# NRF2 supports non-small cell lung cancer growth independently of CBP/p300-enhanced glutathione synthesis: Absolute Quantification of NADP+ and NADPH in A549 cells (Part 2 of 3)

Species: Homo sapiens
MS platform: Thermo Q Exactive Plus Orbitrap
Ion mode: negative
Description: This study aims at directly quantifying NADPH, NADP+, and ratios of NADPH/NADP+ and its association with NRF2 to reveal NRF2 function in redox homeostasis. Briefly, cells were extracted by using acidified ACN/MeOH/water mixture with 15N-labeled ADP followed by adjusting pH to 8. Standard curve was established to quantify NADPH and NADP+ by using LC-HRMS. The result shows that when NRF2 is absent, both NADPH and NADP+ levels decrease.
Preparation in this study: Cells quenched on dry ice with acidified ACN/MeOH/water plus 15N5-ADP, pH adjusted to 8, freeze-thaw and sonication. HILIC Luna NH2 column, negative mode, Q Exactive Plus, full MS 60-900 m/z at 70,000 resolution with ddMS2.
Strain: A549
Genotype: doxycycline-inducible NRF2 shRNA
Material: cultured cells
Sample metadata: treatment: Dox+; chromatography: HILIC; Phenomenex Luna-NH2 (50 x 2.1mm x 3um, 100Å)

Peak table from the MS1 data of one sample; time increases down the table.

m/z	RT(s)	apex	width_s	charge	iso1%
99.926	68	1.1e5	5	-	-
293.176	68	1.1e5	3	-	-
132.900	68	1.0e5	3	-	-
223.955	68	9.6e4	2	-	-
129.033	68	9.2e4	3	-	-
289.986	68	9.0e4	2	-	-
201.968	68	8.9e4	5	-	-
194.994	68	8.9e4	2	-	-
280.036	68	8.3e4	1	-	-
201.088	68	7.9e4	2	-	-
82.954	68	7.5e4	4	-	-
212.887	68	7.2e4	3	-	-
130.890	68	1.3e6	10	-	-
270.976	68	1.1e6	12	-	-
217.083	68	1.0e6	11	1	9
254.080	68	6.7e5	3	1	8
160.062	68	6.0e5	3	-	-
74.025	68	5.4e5	2	-	-
104.954	68	5.0e5	18	-	-
116.036	68	5.0e5	2	-	-
128.960	68	2.6e5	5	-	-
236.096	68	2.2e5	6	-	-
213.005	68	2.2e5	3	-	-
118.931	68	1.5e5	6	-	-
244.064	68	1.5e5	3	-	-
180.944	68	1.2e5	3	-	-
334.912	68	1.2e5	2	-	-
360.705	68	1.1e5	4	-	-
104.036	68	1.1e5	2	-	-
260.925	68	1.0e5	1	-	-
246.931	68	1.0e5	3	-	-
322.077	68	1.0e5	2	-	-
144.030	68	9.7e4	5	-	-
418.664	68	9.4e4	3	-	-
476.622	68	9.4e4	3	-	-
252.109	68	9.0e4	5	-	-
177.023	68	7.8e4	5	-	-
263.054	68	7.6e4	3	-	-
236.902	68	7.6e4	4	-	-
197.037	68	7.3e4	4	-	-
